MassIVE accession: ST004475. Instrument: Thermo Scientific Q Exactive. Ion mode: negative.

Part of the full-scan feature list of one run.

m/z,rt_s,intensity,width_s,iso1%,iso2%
377.218,367,7.5e4,4,-,-
217.108,367,7.2e4,4,-,-
244.130,367,7.2e4,3,-,-
461.276,367,7.1e4,7,-,-
291.145,367,6.9e4,3,-,-
246.042,367,6.7e4,3,-,-
315.145,367,6.7e4,5,-,-
92.034,367,6.7e4,6,-,-
511.276,367,6.6e4,3,-,-
114.020,367,6.5e4,7,-,-
435.223,367,6.4e4,5,-,-
243.124,367,6.3e4,6,-,-
463.255,367,6.3e4,4,-,-
389.218,367,6.0e4,3,-,-
87.020,367,6.0e4,17,-,-
387.202,367,6.0e4,4,-,-
125.097,367,5.9e4,10,-,-
377.182,367,5.8e4,3,-,-
479.286,367,5.8e4,3,-,-
137.028,367,5.6e4,4,-,-
459.260,367,5.6e4,4,-,-
451.255,367,5.3e4,6,-,-
535.291,367,5.1e4,3,-,-
551.307,367,4.8e4,4,-,-
491.286,367,4.8e4,3,-,-
461.239,367,4.7e4,6,-,-
415.234,367,4.6e4,5,-,-
109.030,367,4.4e4,4,-,-
145.995,367,4.3e4,4,-,-
391.234,367,4.3e4,4,-,-
141.076,367,4.1e4,5,-,-
327.181,367,4.1e4,9,-,-
194.988,367,3.7e4,10,-,-
220.991,367,3.0e4,5,-,-
159.002,368,1.8e5,6,-,-
325.184,368,1.5e5,18,-,-
297.153,368,1.1e5,5,-,-
273.053,368,9.5e4,7,-,-
224.165,368,8.0e4,7,-,-
435.260,368,8.0e4,6,-,-
319.176,368,7.3e4,5,-,-
417.213,368,6.7e4,5,-,-
373.187,368,6.6e4,4,-,-
331.176,368,6.4e4,3,-,-
532.982,368,6.0e4,15,-,-
252.074,368,5.9e4,6,-,-
289.129,368,5.8e4,4,-,-
345.192,368,5.5e4,3,-,-
379.234,368,5.1e4,5,-,-
168.002,368,4.8e4,6,-,-
196.011,368,4.7e4,3,-,-
151.051,368,4.5e4,9,-,-
195.077,368,4.3e4,3,-,-
134.036,368,4.1e4,2,-,-
249.081,368,3.9e4,3,-,-
345.156,368,3.9e4,5,-,-
225.113,368,3.3e4,6,-,-
245.139,368,3.2e4,5,-,-
76.012,368,3.1e4,28,-,-
101.024,368,2.7e5,13,-,-
104.021,368,2.3e5,5,-,-
128.045,368,6.0e4,9,-,-
321.192,368,5.5e4,7,-,-
102.020,368,5.3e4,3,-,-
141.125,368,5.2e4,4,-,-
329.161,368,4.1e4,6,-,-
338.999,368,3.6e4,5,-,-
213.964,368,3.4e4,4,-,-
103.957,369,3.1e5,6,-,-
114.936,369,2.2e5,5,-,-
158.989,369,1.3e5,30,-,-
158.910,369,4.7e4,6,-,-
135.051,369,2.9e4,28,-,-
83.050,369,2.7e4,3,-,-
222.914,370,8.8e4,5,-,-
119.976,370,8.1e4,15,-,-
418.326,370,5.0e4,69,-,-
304.854,370,4.0e4,5,-,-
105.955,370,1.3e5,5,-,-
239.060,370,5.7e4,36,-,-
141.039,370,5.1e4,6,-,-
297.103,370,3.4e4,3,-,-
139.051,371,3.0e4,5,-,-
148.906,371,7.9e4,4,-,-
120.977,371,3.5e4,16,-,-
150.921,372,8.0e4,10,-,-
164.072,372,7.8e4,35,-,-
152.919,372,3.4e4,13,-,-
162.020,372,3.3e4,8,-,-
165.038,372,1.6e5,22,-,-
148.970,372,7.9e4,5,-,-
101.981,372,7.5e4,9,-,-
368.977,372,7.4e4,16,-,-
434.948,372,4.4e4,11,-,-
147.963,372,3.3e4,3,-,-
142.075,373,5.3e4,2,-,-
106.041,373,4.7e4,19,-,-
159.887,374,1.5e5,8,-,-
124.984,374,8.4e4,7,-,-
164.984,374,5.6e4,16,-,-
161.885,374,5.3e4,5,-,-
103.025,374,4.7e4,17,-,-
161.884,374,3.8e4,8,-,-
88.004,374,2.1e5,15,-,-
117.929,374,7.8e4,9,-,-
164.042,374,6.6e4,23,-,-
158.910,374,4.6e4,18,-,-
153.031,374,3.1e4,20,-,-
182.893,374,3.0e4,5,-,-
109.030,374,2.8e4,12,-,-
159.939,375,1.3e5,14,-,-
122.061,375,4.4e4,10,-,-
83.000,375,3.6e4,4,-,-
85.004,375,2.9e4,22,-,-
118.010,375,2.8e4,5,-,-
161.936,375,4.7e4,12,-,-
142.925,375,3.8e4,15,-,-
139.015,375,3.4e4,18,-,-
98.949,375,3.3e4,22,-,-
196.025,375,3.1e4,17,-,-
155.035,375,2.9e4,24,-,-
86.025,375,2.8e4,11,-,-
148.906,376,1.2e5,5,-,-
253.086,376,1.0e5,13,-,-
135.971,376,7.8e4,22,-,-
193.065,377,8.1e4,11,-,-
90.028,377,4.7e4,20,-,-
219.007,377,4.2e4,18,-,-
191.020,377,4.0e4,18,-,-
163.988,377,2.7e4,12,-,-
116.035,377,1.1e5,26,-,-
286.974,377,7.8e4,35,-,-
110.025,377,4.8e4,38,-,-
160.061,377,2.8e4,20,-,-
201.983,377,2.7e4,9,-,-
84.022,377,2.7e4,6,-,-
135.030,378,7.0e4,15,-,-
146.054,378,3.5e4,17,-,-
257.139,378,3.1e4,26,-,-
261.134,378,2.8e4,133,-,-
183.005,378,4.1e4,49,-,-
130.931,378,3.7e4,21,-,-
177.077,379,1.5e5,17,-,-
149.046,379,4.0e4,14,-,-
233.103,380,7.1e4,23,-,-
158.082,380,4.6e4,29,-,-
231.087,380,8.4e4,42,-,-
352.946,380,5.2e4,21,-,-
331.050,380,4.7e4,14,-,-
391.071,380,3.0e4,15,-,-
215.092,381,1.2e5,47,-,-
164.035,381,4.8e4,20,-,-
99.926,381,3.0e5,20,-,-
147.066,381,8.0e4,16,-,-
191.092,381,3.9e4,15,-,-
83.050,381,3.6e4,12,-,-
196.073,381,3.1e4,30,-,-
216.900,381,3.0e4,20,-,-
184.919,382,9.8e4,15,-,-
161.082,382,9.0e4,15,-,-
202.029,382,8.2e4,20,-,-
123.858,382,5.0e4,23,-,-
203.930,382,4.1e4,17,-,-
143.915,382,2.6e5,19,-,-
131.035,382,1.6e5,12,-,-
203.092,382,6.6e4,57,-,-
165.041,382,5.8e4,24,-,-
228.068,382,4.3e4,14,-,-
289.129,382,4.2e4,33,-,-
105.019,382,3.7e4,27,-,-
125.036,382,3.4e4,21,-,-
204.968,382,2.9e4,20,-,-
231.124,382,2.9e4,22,-,-
234.976,383,1.7e5,30,-,-
277.129,383,8.1e4,42,-,-
167.044,383,7.1e4,15,-,-
128.045,383,5.6e4,79,-,-
148.906,384,1.9e5,14,-,-
143.046,384,1.2e5,12,-,-
249.047,384,6.5e4,16,-,-
146.059,384,3.7e4,14,-,-
101.072,384,3.2e4,12,-,-
275.150,384,2.8e4,23,-,-
259.119,384,1.4e5,22,-,-
105.955,384,1.4e5,18,-,-
230.039,384,1.1e5,13,-,-
314.946,384,1.1e5,25,-,-
309.068,384,8.2e4,13,-,-
179.919,384,7.6e4,21,-,-
220.996,384,6.9e4,24,-,-
213.015,384,5.2e4,22,-,-
235.974,384,4.0e4,26,-,-
313.113,384,3.4e4,9,-,-
275.114,384,3.3e4,62,-,-
248.973,384,3.1e4,38,-,-
157.871,385,1.1e5,13,-,-
256.996,385,4.5e4,22,-,-
289.039,385,3.8e4,15,-,-
163.061,385,3.8e4,17,-,-
121.072,385,3.3e4,41,-,-
